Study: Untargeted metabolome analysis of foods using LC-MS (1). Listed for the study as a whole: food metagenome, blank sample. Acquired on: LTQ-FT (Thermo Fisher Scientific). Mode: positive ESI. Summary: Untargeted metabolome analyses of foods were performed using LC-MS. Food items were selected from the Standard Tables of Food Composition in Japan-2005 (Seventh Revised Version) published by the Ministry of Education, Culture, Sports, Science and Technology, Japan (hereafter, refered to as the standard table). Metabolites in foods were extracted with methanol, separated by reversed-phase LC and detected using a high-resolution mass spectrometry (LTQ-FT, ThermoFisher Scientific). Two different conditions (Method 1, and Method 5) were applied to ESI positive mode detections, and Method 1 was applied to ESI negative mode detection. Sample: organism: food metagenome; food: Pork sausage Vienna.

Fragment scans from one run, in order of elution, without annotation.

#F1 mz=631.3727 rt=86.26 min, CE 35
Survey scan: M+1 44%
**S (> 50 %)** 316.2443; 317.2657
**W (≤ 15 %)** 547.2138

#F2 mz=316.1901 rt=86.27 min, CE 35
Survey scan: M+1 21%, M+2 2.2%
**S (> 50 %)** 232.0517
**M (15–50 %)** 214.0735; 231.0837; 213.1126; 135.0116; 195.1756
**W (≤ 15 %)** 194.1012; 136.0181; 188.2219; 287.2329; 202.2254; 201.2116

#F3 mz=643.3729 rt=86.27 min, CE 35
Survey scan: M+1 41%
**S (> 50 %)** 316.2067
**W (≤ 15 %)** 328.2885

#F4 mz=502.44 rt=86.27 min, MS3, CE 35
**S (> 50 %)** 443.3023

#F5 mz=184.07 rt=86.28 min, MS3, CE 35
**S (> 50 %)** 85.9512; 124.9505
**W (≤ 15 %)** 166.1562; 71.0638

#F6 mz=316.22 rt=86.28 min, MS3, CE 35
**S (> 50 %)** 231.0656; 213.1299
**M (15–50 %)** 134.9596; 194.1113
**W (≤ 15 %)** 201.0807; 187.0580; 183.0833

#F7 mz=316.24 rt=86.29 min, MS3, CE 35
**S (> 50 %)** 231.0718; 213.0934
**M (15–50 %)** 187.2753; 201.1866; 194.1566
**W (≤ 15 %)** 135.0782; 168.0291; 214.9951; 183.0854

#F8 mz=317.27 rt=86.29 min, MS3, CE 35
**S (> 50 %)** 135.0025; 232.3904

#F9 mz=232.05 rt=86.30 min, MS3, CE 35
**S (> 50 %)** 214.0694
**W (≤ 15 %)** 188.1357; 201.9354; 203.9686; 183.7743; 174.1292

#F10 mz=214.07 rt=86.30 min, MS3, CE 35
**S (> 50 %)** 184.1549
**M (15–50 %)** 186.1848; 156.1346; 183.5246
**W (≤ 15 %)** 185.0650; 166.0503; 196.0500; 109.5983

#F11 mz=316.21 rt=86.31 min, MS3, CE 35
**S (> 50 %)** 231.0766; 213.0880
**M (15–50 %)** 194.2318; 134.9799; 111.5997
**W (≤ 15 %)** 258.5884; 201.0231; 183.0700

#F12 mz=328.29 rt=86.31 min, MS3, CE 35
**S (> 50 %)** 229.1429; 160.8698
**M (15–50 %)** 206.1347; 255.0727; 133.1004; 199.1109; 225.1798; 226.9738

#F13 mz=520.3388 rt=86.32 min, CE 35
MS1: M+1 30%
**S (> 50 %)** 502.4813; 183.9645

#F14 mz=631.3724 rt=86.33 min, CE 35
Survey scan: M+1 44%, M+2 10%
**S (> 50 %)** 316.2648
**W (≤ 15 %)** 317.2746

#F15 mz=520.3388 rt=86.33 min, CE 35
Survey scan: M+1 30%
**S (> 50 %)** 502.4285; 184.0055
**M (15–50 %)** 503.5315
**W (≤ 15 %)** 185.0894

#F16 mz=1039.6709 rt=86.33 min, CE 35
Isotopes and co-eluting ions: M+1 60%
**S (> 50 %)** 520.3389
**M (15–50 %)** 502.5038; 703.3284
**W (≤ 15 %)** 534.4235

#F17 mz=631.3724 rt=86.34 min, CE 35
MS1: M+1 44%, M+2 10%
**S (> 50 %)** 317.3380; 316.2909; 318.3616
**W (≤ 15 %)** 575.4591

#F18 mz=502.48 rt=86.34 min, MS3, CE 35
**S (> 50 %)** 443.3323

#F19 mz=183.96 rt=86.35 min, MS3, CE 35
**S (> 50 %)** 86.0045
**M (15–50 %)** 124.9660
**W (≤ 15 %)** 165.8969; 59.9916; 70.8914

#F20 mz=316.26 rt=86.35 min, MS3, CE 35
**S (> 50 %)** 231.0262
**M (15–50 %)** 213.1409; 134.9770; 194.1727
**W (≤ 15 %)** 201.0756; 187.1451

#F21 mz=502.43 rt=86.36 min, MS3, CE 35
**S (> 50 %)** 443.2619
**M (15–50 %)** 444.3181
**W (≤ 15 %)** 263.1777

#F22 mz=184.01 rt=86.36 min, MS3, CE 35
**S (> 50 %)** 85.9495
**M (15–50 %)** 124.9371
**W (≤ 15 %)** 59.9458; 166.0646

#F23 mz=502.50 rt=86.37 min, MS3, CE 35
**S (> 50 %)** 443.3296
**W (≤ 15 %)** 263.3649; 166.1093

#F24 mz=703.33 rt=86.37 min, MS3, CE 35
**S (> 50 %)** 520.3944
**W (≤ 15 %)** 502.3188

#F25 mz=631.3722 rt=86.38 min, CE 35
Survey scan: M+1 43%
**S (> 50 %)** 316.2283; 317.2949

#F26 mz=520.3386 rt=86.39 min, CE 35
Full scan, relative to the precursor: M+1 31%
**S (> 50 %)** 184.0010; 502.4143; 503.5115
**W (≤ 15 %)** 185.0477

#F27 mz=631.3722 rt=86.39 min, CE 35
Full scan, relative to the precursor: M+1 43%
**S (> 50 %)** 317.2305; 318.2763; 316.1867
**W (≤ 15 %)** 476.1537

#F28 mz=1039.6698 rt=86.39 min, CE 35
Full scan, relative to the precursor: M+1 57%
**S (> 50 %)** 520.3110
**M (15–50 %)** 521.2924; 502.4248; 503.4628
**W (≤ 15 %)** 703.2559; 704.4078; 534.3129

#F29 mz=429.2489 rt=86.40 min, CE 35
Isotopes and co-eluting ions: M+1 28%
**S (> 50 %)** 316.3307
**W (≤ 15 %)** 369.2440

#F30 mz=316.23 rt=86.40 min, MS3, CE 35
**S (> 50 %)** 231.1140; 213.1671; 182.7050
**M (15–50 %)** 189.1566; 201.2137
**W (≤ 15 %)** 154.0190; 168.0453; 232.2049; 187.4064; 194.2231

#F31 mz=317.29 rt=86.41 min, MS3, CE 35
**S (> 50 %)** 232.0912; 214.2591
**M (15–50 %)** 135.0776; 231.0747; 212.9642; 193.9889
**W (≤ 15 %)** 263.6255; 135.8662; 195.1517; 184.1512

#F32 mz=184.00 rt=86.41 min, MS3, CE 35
**S (> 50 %)** 85.9125
**M (15–50 %)** 124.9090
**W (≤ 15 %)** 165.9954; 59.9192

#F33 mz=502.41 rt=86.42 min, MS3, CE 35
**S (> 50 %)** 443.3293; 444.3497

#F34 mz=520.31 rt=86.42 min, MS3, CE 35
**S (> 50 %)** 502.5190; 184.0884

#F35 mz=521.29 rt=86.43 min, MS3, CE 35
**S (> 50 %)** 503.4357; 184.0418; 502.3320
**M (15–50 %)** 185.1820

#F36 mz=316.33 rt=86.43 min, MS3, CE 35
**S (> 50 %)** 231.1497; 213.1635
**M (15–50 %)** 194.0479; 134.9348; 201.1679
**W (≤ 15 %)** 187.2471; 152.9069; 124.0332; 112.1538

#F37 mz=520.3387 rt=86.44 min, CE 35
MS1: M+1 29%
**S (> 50 %)** 503.4229; 183.9706; 502.4449
**M (15–50 %)** 185.0044

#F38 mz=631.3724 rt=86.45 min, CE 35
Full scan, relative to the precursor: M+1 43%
**S (> 50 %)** 316.2236; 317.1826; 318.2812
**W (≤ 15 %)** 566.1989; 615.3801

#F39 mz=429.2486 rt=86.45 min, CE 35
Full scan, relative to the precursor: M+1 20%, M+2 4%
**S (> 50 %)** 316.1914
**W (≤ 15 %)** 369.3904

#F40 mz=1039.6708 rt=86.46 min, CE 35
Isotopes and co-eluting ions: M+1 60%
**S (> 50 %)** 520.3051
**M (15–50 %)** 521.3447; 502.4048
**W (≤ 15 %)** 703.3639; 503.5406; 534.4503; 704.3926

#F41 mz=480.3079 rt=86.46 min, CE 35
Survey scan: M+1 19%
**S (> 50 %)** 339.3266
**W (≤ 15 %)** 462.2937

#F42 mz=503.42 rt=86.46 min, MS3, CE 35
**S (> 50 %)** 444.3628
**W (≤ 15 %)** 443.3922

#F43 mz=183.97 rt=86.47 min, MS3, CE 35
**S (> 50 %)** 85.9268
**M (15–50 %)** 124.9513
**W (≤ 15 %)** 60.0710; 165.9163

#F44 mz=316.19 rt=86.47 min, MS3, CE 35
**S (> 50 %)** 231.0773
**M (15–50 %)** 212.9574; 194.1331; 134.8875
**W (≤ 15 %)** 201.1523; 179.7542

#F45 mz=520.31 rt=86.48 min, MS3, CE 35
**S (> 50 %)** 184.0106; 502.4808

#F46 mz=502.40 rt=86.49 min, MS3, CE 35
**S (> 50 %)** 443.2732; 444.4043
**M (15–50 %)** 307.3658
**W (≤ 15 %)** 436.0441; 162.9301

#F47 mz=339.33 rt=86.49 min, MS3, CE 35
**S (> 50 %)** 265.2421; 247.1493
**M (15–50 %)** 149.0576; 135.0342; 121.0690; 163.0406; 177.2073
**W (≤ 15 %)** 191.1006; 153.0562; 106.9934; 109.0802; 165.0965; 123.0225; 151.1284; 111.0109; 205.2002; 181.0359; 138.9382

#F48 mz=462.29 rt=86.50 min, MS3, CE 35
**S (> 50 %)** 419.3824
**W (≤ 15 %)** 172.4305; 265.3487; 155.2035

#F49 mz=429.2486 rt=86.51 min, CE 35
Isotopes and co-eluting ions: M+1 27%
**S (> 50 %)** 316.2420
**W (≤ 15 %)** 369.4098

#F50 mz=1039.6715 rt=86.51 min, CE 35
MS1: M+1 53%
**S (> 50 %)** 520.3864
**M (15–50 %)** 521.3993; 502.3895
**W (≤ 15 %)** 703.2982; 503.4987; 534.2994

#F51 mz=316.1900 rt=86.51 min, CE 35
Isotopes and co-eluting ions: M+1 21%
**S (> 50 %)** 233.0309; 232.1132
**M (15–50 %)** 215.1856; 214.0814; 195.1817
**W (≤ 15 %)** 231.1494; 134.9975; 136.0300; 213.1170; 136.9197; 202.0869; 203.1696; 189.1277; 196.2223; 194.1063; 188.1474; 288.3184

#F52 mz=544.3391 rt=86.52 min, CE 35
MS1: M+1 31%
**S (> 50 %)** 526.3814
**M (15–50 %)** 484.2150
**W (≤ 15 %)** 183.9991

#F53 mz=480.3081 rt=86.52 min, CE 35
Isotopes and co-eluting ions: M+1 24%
**S (> 50 %)** 339.3238
**W (≤ 15 %)** 462.3061

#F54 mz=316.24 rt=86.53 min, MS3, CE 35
**S (> 50 %)** 231.0605
**M (15–50 %)** 213.0478; 134.9825; 200.9905; 186.9859
**W (≤ 15 %)** 194.0936; 189.1193; 154.2728; 286.4417

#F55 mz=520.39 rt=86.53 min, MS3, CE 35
**S (> 50 %)** 502.4854; 184.0194

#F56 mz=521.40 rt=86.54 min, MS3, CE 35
**S (> 50 %)** 184.0785; 185.0119; 503.3852
**W (≤ 15 %)** 258.3383

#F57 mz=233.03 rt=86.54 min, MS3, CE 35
**S (> 50 %)** 215.1078
**M (15–50 %)** 212.9511; 204.9779; 189.0243
**W (≤ 15 %)** 202.8632; 185.0761

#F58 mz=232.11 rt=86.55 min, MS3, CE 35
**S (> 50 %)** 214.1032
**W (≤ 15 %)** 188.0688; 202.1119; 204.1577; 190.2789; 186.1536

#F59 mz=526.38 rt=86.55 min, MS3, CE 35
**S (> 50 %)** 181.0262
**M (15–50 %)** 467.2580
**W (≤ 15 %)** 260.6904; 235.0663; 203.1147; 269.3029; 163.2783; 221.7789; 240.8871; 198.8395

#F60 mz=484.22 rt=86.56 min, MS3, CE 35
**S (> 50 %)** 371.0483; 193.0502
**W (≤ 15 %)** 179.1117; 359.2162; 371.6919

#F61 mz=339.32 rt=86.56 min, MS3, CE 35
**S (> 50 %)** 265.3568; 247.2610
**M (15–50 %)** 149.0469; 135.0926; 121.0490; 109.0164
**W (≤ 15 %)** 162.9947; 151.0385; 123.1397; 106.8777; 176.9526; 191.0729; 152.8986; 205.1370; 131.1193; 98.5921; 124.7788

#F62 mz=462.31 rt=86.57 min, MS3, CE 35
**S (> 50 %)** 419.1900
**M (15–50 %)** 290.3401; 308.3596; 220.6293; 313.4034
**W (≤ 15 %)** 155.0402

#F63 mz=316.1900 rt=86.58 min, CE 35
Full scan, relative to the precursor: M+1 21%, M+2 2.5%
**S (> 50 %)** 231.1064
**M (15–50 %)** 213.0638; 194.1696; 134.9335
**W (≤ 15 %)** 201.1449; 187.0093

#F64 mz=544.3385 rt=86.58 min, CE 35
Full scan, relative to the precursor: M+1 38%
**S (> 50 %)** 526.3993
**M (15–50 %)** 484.0337
**W (≤ 15 %)** 184.0740

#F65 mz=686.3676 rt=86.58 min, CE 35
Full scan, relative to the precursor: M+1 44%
**S (> 50 %)** 492.3437; 573.2373
**M (15–50 %)** 655.3414
**W (≤ 15 %)** 533.3538; 626.4084; 487.3901; 667.5438; 424.4302; 494.3573; 600.8887; 354.3080; 558.4258

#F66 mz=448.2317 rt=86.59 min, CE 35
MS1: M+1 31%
**S (> 50 %)** 430.1798
**M (15–50 %)** 363.0338; 386.4502; 404.4102
**W (≤ 15 %)** 390.4549; 385.8337; 200.8472; 391.2946; 389.4194; 254.0892; 411.6586; 431.0602; 212.1601; 222.2198; 281.1107

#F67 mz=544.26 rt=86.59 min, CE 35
**S (> 50 %)** 526.4007
**M (15–50 %)** 484.1130
**W (≤ 15 %)** 184.0788

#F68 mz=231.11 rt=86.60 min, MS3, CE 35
**S (> 50 %)** 213.1297
**W (≤ 15 %)** 200.9692; 203.1987; 187.0548

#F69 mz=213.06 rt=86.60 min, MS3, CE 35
**S (> 50 %)** 183.1507
**M (15–50 %)** 185.0200
**W (≤ 15 %)** 155.3224; 172.1672; 164.9026; 134.8971; 74.3070

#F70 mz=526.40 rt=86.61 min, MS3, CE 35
**S (> 50 %)** 180.9146; 467.3146
**M (15–50 %)** 269.4514
**W (≤ 15 %)** 439.4570; 185.1003; 157.1205; 259.3297; 187.1172; 171.3745

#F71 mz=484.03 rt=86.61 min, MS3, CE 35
**S (> 50 %)** 192.9843; 371.2366
**W (≤ 15 %)** 146.7645

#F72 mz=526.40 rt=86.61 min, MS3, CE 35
**S (> 50 %)** 181.0385
**M (15–50 %)** 269.2487
**W (≤ 15 %)** 467.5572; 203.3023; 234.9337; 166.0013; 187.3822; 199.2719; 287.4049; 344.6052

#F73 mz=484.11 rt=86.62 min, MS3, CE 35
**S (> 50 %)** 371.1407
**M (15–50 %)** 193.1486
**W (≤ 15 %)** 306.0228

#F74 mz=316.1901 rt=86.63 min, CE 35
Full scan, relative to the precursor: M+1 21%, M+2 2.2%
**S (> 50 %)** 231.1117
**M (15–50 %)** 213.1358; 135.0203; 194.1592
**W (≤ 15 %)** 187.0794; 201.0837
